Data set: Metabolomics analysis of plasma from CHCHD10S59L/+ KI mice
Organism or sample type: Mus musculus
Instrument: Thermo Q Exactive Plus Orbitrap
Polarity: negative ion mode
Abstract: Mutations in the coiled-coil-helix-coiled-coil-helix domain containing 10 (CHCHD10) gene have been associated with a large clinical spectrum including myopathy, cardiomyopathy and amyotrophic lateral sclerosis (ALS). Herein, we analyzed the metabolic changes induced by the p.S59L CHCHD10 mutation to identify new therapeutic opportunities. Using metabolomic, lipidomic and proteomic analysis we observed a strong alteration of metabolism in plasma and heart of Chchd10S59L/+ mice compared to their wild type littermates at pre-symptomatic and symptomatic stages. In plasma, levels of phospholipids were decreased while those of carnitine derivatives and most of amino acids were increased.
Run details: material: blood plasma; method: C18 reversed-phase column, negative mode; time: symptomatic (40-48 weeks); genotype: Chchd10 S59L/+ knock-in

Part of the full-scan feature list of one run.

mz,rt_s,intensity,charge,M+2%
308.864,1,3.8e6,1,-
336.859,1,6.7e6,1,-
326.831,1,1.2e6,1,28
482.790,1,9.2e5,-,-
334.864,1,9.1e5,-,-
134.894,22,1.3e6,-,-
116.927,31,4.4e7,-,-
117.927,31,5.1e6,1,-
261.851,31,3.8e6,-,-
114.933,31,2.3e6,-,-
99.925,31,2.2e6,-,-
118.926,31,1.4e6,-,-
309.857,32,1.0e6,1,-
235.926,33,1.0e7,-,-
378.779,36,1.0e6,-,-
352.854,37,3.5e6,-,-
207.931,39,8.2e6,-,-
158.978,39,1.5e6,1,17
225.897,39,1.3e6,-,-
215.868,39,1.0e6,-,-
115.920,40,1.8e7,1,3
144.923,40,2.7e6,-,-
113.925,40,9.2e5,-,-
178.977,40,9.0e5,-,-
371.901,40,1.8e6,1,3
184.915,40,1.5e6,-,-
365.888,40,2.0e6,1,-
439.889,40,1.2e6,1,-
433.876,40,1.2e6,1,-
342.873,40,1.2e6,1,-
132.922,40,1.1e6,-,-
501.864,40,9.3e5,1,-
792.861,43,9.6e6,1,-
860.849,43,5.4e6,-,-
724.874,44,1.5e7,-,-
758.868,45,4.5e6,-,-
690.880,45,3.5e6,1,-
826.855,45,3.4e6,-,-
664.873,45,1.4e6,1,-
688.834,45,1.0e6,-,-
725.877,45,1.9e6,1,-
842.829,45,1.2e6,1,-
606.872,45,9.4e5,1,-
861.351,45,9.1e5,2,-
774.841,45,1.5e6,-,-
759.369,45,1.4e6,1,-
706.854,45,1.2e6,1,-
691.382,45,1.0e6,2,-
622.892,45,9.3e5,-,-
316.948,46,9.0e7,1,2
248.961,46,8.7e7,1,2
384.936,46,6.5e7,1,3
452.923,46,6.2e7,1,3
588.898,46,4.0e7,1,4
656.886,46,2.0e7,1,4
536.885,46,1.2e7,1,9
672.860,46,7.7e6,1,10
740.848,46,5.7e6,1,10
808.835,46,4.0e6,1,11
732.861,46,3.5e6,1,-
800.848,46,3.5e6,1,-
766.855,46,3.4e6,-,-
698.867,46,3.0e6,1,-
834.842,46,2.7e6,1,-
368.962,46,1.4e6,-,-
793.363,46,1.3e6,-,-
801.350,46,1.3e6,2,-
725.376,46,1.2e6,-,-
112.984,46,1.6e8,1,1
520.911,46,4.9e7,1,4
180.972,46,3.6e7,1,1
604.873,46,1.2e7,1,-
468.897,46,1.2e7,1,8
400.910,46,8.5e6,1,6
332.922,46,6.5e6,-,-
868.836,46,2.2e6,1,-
300.974,46,1.5e6,-,-
232.987,46,1.5e6,-,-
552.859,46,1.4e6,-,-
620.846,46,1.3e6,1,25
572.925,46,1.3e6,-,-
504.937,46,1.3e6,-,-
827.357,46,1.0e6,-,-
767.357,46,1.0e6,1,-
756.822,46,1.0e6,1,-
128.958,46,9.4e5,-,-
835.344,46,8.9e5,2,-
264.935,46,2.8e6,-,-
436.950,46,1.3e6,1,-
484.871,46,1.0e6,-,-
241.092,47,1.2e6,-,-
173.104,47,1.1e6,-,-
667.908,47,2.2e6,1,5
688.963,47,2.1e6,1,-
735.896,47,1.4e6,-,-
375.986,47,1.2e6,-,-
756.951,47,1.2e6,-,-
307.998,47,1.1e6,-,-
485.000,47,3.5e6,1,-
463.945,47,3.5e6,1,-
552.987,47,3.0e6,1,-
531.933,47,3.0e6,1,-
172.022,47,2.8e6,-,-
599.920,47,2.4e6,1,-
620.975,47,2.3e6,1,-
154.061,47,1.3e6,-,-
213.049,48,1.6e7,1,1
349.025,48,5.8e6,1,2
417.012,48,4.4e6,1,3
281.037,48,4.2e6,1,-
254.026,48,9.4e5,-,-
327.970,48,5.7e6,1,5
395.957,48,5.1e6,1,-
322.014,48,1.6e6,1,-
390.001,48,1.3e6,-,-
428.034,48,1.2e6,-,-
457.989,48,9.5e5,1,-
191.994,48,1.2e7,-,-
186.038,48,5.6e6,1,-
259.983,48,2.8e6,1,7
292.059,48,1.5e6,-,-
168.027,48,1.2e6,-,-
304.003,48,9.6e5,-,-
236.015,49,1.7e6,1,-
310.064,49,1.3e6,1,-
378.051,49,1.3e6,1,-
242.075,49,3.8e6,1,-
271.004,49,1.2e6,-,-
537.987,49,9.4e5,-,-
293.050,49,1.3e6,-,-
470.000,49,1.2e6,1,-
334.025,50,3.3e6,1,-
266.037,50,2.8e6,-,-
402.012,50,2.0e6,1,-
413.034,50,1.2e6,-,-
198.049,50,1.2e7,1,2
130.061,50,8.0e6,1,-
88.039,50,4.7e6,1,-
283.114,50,1.3e6,-,-
345.047,50,1.1e6,-,-
125.023,50,9.4e5,-,-
101.023,50,1.4e7,1,1
118.050,50,1.1e7,-,-
310.126,50,7.6e6,1,6
131.082,50,4.6e6,1,-
131.034,50,4.1e6,1,-
277.059,50,2.5e6,1,-
104.034,50,2.3e6,1,-
127.050,50,1.6e6,1,-
95.013,50,1.1e6,-,-
351.101,50,9.3e5,-,-
179.055,50,1.4e8,1,1
124.006,50,8.2e7,1,4
225.061,50,6.9e7,1,2
89.023,50,4.4e7,1,1
145.061,50,2.8e7,1,1
119.034,50,2.4e7,1,1
161.045,50,2.1e7,1,1
113.023,50,1.6e7,1,-
71.012,50,1.5e7,1,-
143.034,50,1.0e7,1,-
325.126,50,5.9e6,1,2
149.045,50,4.2e6,1,-
302.101,50,3.8e6,1,-
181.071,50,3.8e6,1,-
304.071,50,2.7e6,1,5
128.034,50,1.8e6,-,-
284.099,50,1.4e6,1,-
370.089,50,1.0e6,-,-
298.115,51,8.2e6,1,2
174.088,51,4.7e6,1,-
367.106,51,4.1e6,1,-
146.045,51,3.6e6,-,-
87.007,51,3.1e6,1,-
85.028,51,1.9e6,1,-
354.152,51,1.3e6,1,-
366.110,51,9.3e5,-,-
195.051,51,1.2e7,1,2
59.012,51,3.3e6,1,-
193.035,51,2.6e6,1,-
412.032,51,1.7e6,-,-
72.992,51,1.5e6,-,-
117.928,51,1.5e6,1,-
269.088,51,1.2e6,-,-
293.012,51,1.1e6,-,-
264.041,51,3.5e6,-,-
243.035,51,1.2e6,-,-
132.040,51,1.0e6,-,-
135.029,51,3.9e7,1,1
165.040,51,4.7e6,1,-
115.920,51,3.2e6,-,-
164.956,51,3.1e6,-,-
175.047,51,2.2e6,1,-
250.021,51,1.6e6,-,-
254.927,51,1.5e6,-,-
315.094,51,1.3e6,-,-
169.061,51,1.3e6,1,-
78.958,51,1.1e6,-,-
116.927,52,1.9e7,-,-
157.036,52,8.3e6,1,-
277.033,52,6.8e6,1,-
102.956,52,3.8e6,-,-
117.928,52,2.1e6,1,-
104.953,52,1.2e6,-,-
188.020,52,1.2e6,-,-
114.030,52,9.7e5,-,-
215.033,52,1.4e8,1,33
303.921,52,3.1e6,-,-
156.924,52,2.9e6,-,-
181.965,52,2.9e6,-,-
78.958,52,2.6e6,-,-
339.898,52,2.1e6,-,-
243.966,52,2.0e6,-,-
341.895,52,1.9e6,-,-
242.080,52,1.4e6,-,-
193.013,52,1.0e6,-,-
96.968,52,1.8e7,-,-
154.927,52,9.1e6,-,-
216.928,52,2.3e6,-,-
212.887,52,2.0e6,-,-
259.023,52,1.8e6,1,-
305.918,52,1.7e6,-,-
268.801,52,1.6e6,-,-
292.073,52,1.5e6,1,35
324.094,52,1.3e6,1,-
233.006,52,1.2e6,-,-
266.804,52,1.2e6,-,-
210.842,52,1.1e6,-,-
272.843,52,1.1e6,-,-
274.888,52,1.1e6,-,-
270.798,52,1.1e6,-,-
270.846,52,9.5e5,-,-
330.802,52,9.0e5,-,-
92.927,53,2.3e7,-,-
160.841,53,9.6e6,1,97
164.835,53,2.9e6,-,-
96.921,53,2.9e6,-,-
152.883,53,2.9e6,-,-
150.886,53,2.8e6,-,-
278.982,53,2.4e6,-,-
447.063,53,1.8e6,1,9
192.988,53,1.4e6,-,-
94.924,53,1.7e7,-,-
425.081,53,4.5e6,1,10
132.945,53,2.0e6,-,-
274.105,53,1.2e6,1,-
108.901,54,1.2e6,-,-
198.808,54,3.6e6,-,-
196.811,54,2.6e6,-,-
203.799,54,1.7e6,-,-
105.018,54,1.8e6,-,-
197.808,55,1.8e8,-,-
195.811,55,1.4e8,-,-
199.804,55,9.3e7,1,21
199.037,55,8.1e6,1,32
193.815,55,7.5e6,-,-
173.092,55,3.4e6,1,-
163.846,55,9.9e5,-,-
377.086,56,2.0e6,1,32
75.007,56,1.1e6,-,-
96.968,57,1.5e7,-,-
171.006,57,4.5e6,-,-
154.927,57,3.3e6,-,-
78.958,57,1.9e6,-,-
156.924,57,1.2e6,-,-
132.945,57,2.5e6,-,-
259.023,57,2.0e6,-,-
153.868,57,5.6e6,-,-
134.894,57,7.4e7,-,-
155.865,57,3.9e6,-,-
132.899,57,3.4e6,-,-
136.891,58,2.4e7,-,-
135.894,58,8.3e6,1,31
172.842,59,5.3e6,-,-
209.808,59,2.8e6,-,-
174.839,59,5.2e6,-,-
207.811,59,2.2e6,-,-
211.805,59,1.6e6,-,-
245.752,60,3.2e6,1,-
80.915,60,2.4e6,-,-
285.708,60,1.9e6,-,-
176.836,60,1.7e6,-,-
241.758,60,1.7e7,1,69
287.706,60,1.7e6,-,-
239.760,61,8.9e6,-,-
124.990,61,9.3e5,-,-
78.918,61,2.1e6,-,-
119.034,62,1.3e6,-,-
115.003,62,1.0e6,-,-
133.013,63,1.0e7,-,-
297.734,64,1.6e6,-,-
163.846,64,1.0e6,-,-
295.737,65,1.3e6,-,-
207.836,65,5.6e6,-,-
161.849,65,1.0e6,-,-
209.833,66,1.8e6,-,-
164.839,66,1.6e6,-,-
177.844,66,1.0e6,-,-
205.839,66,5.3e6,-,-
162.842,66,2.0e6,-,-
179.841,66,9.6e5,1,-
78.918,66,1.8e6,-,-
184.072,67,1.5e6,-,-
217.865,67,2.2e6,-,-
215.868,68,3.3e6,-,-
124.990,68,1.4e6,-,-
241.793,69,1.1e6,1,64
61.987,70,3.3e6,-,-
152.995,70,2.4e6,-,-
434.580,70,1.1e6,1,68
418.606,70,1.7e6,1,62
225.897,70,1.6e6,-,-
416.609,70,1.6e6,-,-
432.583,70,1.0e6,-,-
116.034,71,1.0e6,-,-
114.933,71,1.0e6,-,-
243.062,72,3.7e6,1,-
157.862,73,3.5e6,1,-
146.982,73,2.4e6,1,31
267.945,73,2.3e6,-,-
213.889,73,8.6e6,1,64
223.918,73,1.9e6,-,-
125.872,73,1.3e6,-,-
114.933,73,1.2e6,-,-
89.023,74,3.9e8,1,1
231.968,74,2.4e7,1,-
116.927,74,2.3e7,-,-
90.026,74,1.3e7,1,1
122.893,74,4.6e6,1,31
201.038,74,3.1e6,1,-
159.859,74,2.2e6,-,-
123.901,74,1.1e6,-,-
217.883,74,1.0e6,-,-
117.928,75,2.6e6,1,-
229.972,75,1.6e6,-,-
99.925,75,1.1e6,-,-
259.872,75,9.6e5,1,-
147.029,78,3.9e6,-,-
386.034,78,2.2e6,-,-
345.941,78,9.8e5,1,34
167.020,79,4.5e7,1,1
266.947,79,2.5e6,-,-
183.015,79,8.2e6,-,-
233.947,79,1.1e6,-,-
335.050,80,2.2e6,1,-
205.839,81,2.0e6,-,-
174.040,81,1.1e7,1,1
207.836,82,1.9e6,-,-
225.897,82,1.2e6,-,-
87.007,84,1.3e7,-,-
103.919,84,1.6e6,-,-
279.908,85,5.7e6,1,30
436.962,86,1.2e6,-,-
235.918,86,1.0e6,1,37
161.961,86,9.5e5,-,-
289.937,86,5.4e6,-,-
315.885,86,2.6e6,1,60
351.862,86,2.0e6,1,90
129.018,86,1.0e6,-,-
290.946,86,2.4e6,-,-
435.959,87,8.1e6,-,-
111.008,87,1.4e7,1,1
184.954,87,3.7e6,-,-
405.029,87,2.2e6,1,4
173.008,87,1.6e6,1,-
447.959,87,9.3e5,1,-
191.019,87,1.5e8,1,1
425.006,87,2.9e6,1,-
136.891,87,1.4e6,-,-
134.894,87,4.3e6,-,-
180.066,88,7.1e6,1,-
166.017,93,2.8e6,-,-
218.817,93,9.9e5,-,-
220.814,93,9.4e5,-,-
375.026,93,1.4e6,1,3
101.023,95,3.9e6,-,-
145.013,95,9.8e6,1,1
115.003,96,3.1e6,1,-
272.958,96,1.4e6,1,-
292.871,97,1.6e6,1,11
309.990,97,9.0e5,1,-
288.877,97,5.4e6,1,97
128.034,98,9.9e7,1,-
257.078,98,1.0e6,-,-
348.019,98,1.0e6,1,31
227.960,99,2.5e6,-,-
134.894,99,2.8e6,-,-
136.891,99,9.1e5,-,-
254.982,99,5.1e6,1,4
216.944,99,9.3e5,-,-
298.974,99,9.1e5,-,-
117.018,100,3.4e7,1,1
73.028,100,2.7e6,-,-
99.007,100,9.5e5,-,-
279.858,101,1.7e6,-,-
277.861,101,1.9e6,-,-
261.942,101,1.2e6,1,-
75.007,104,9.2e5,-,-
205.839,106,1.6e6,-,-
207.836,106,1.6e6,-,-
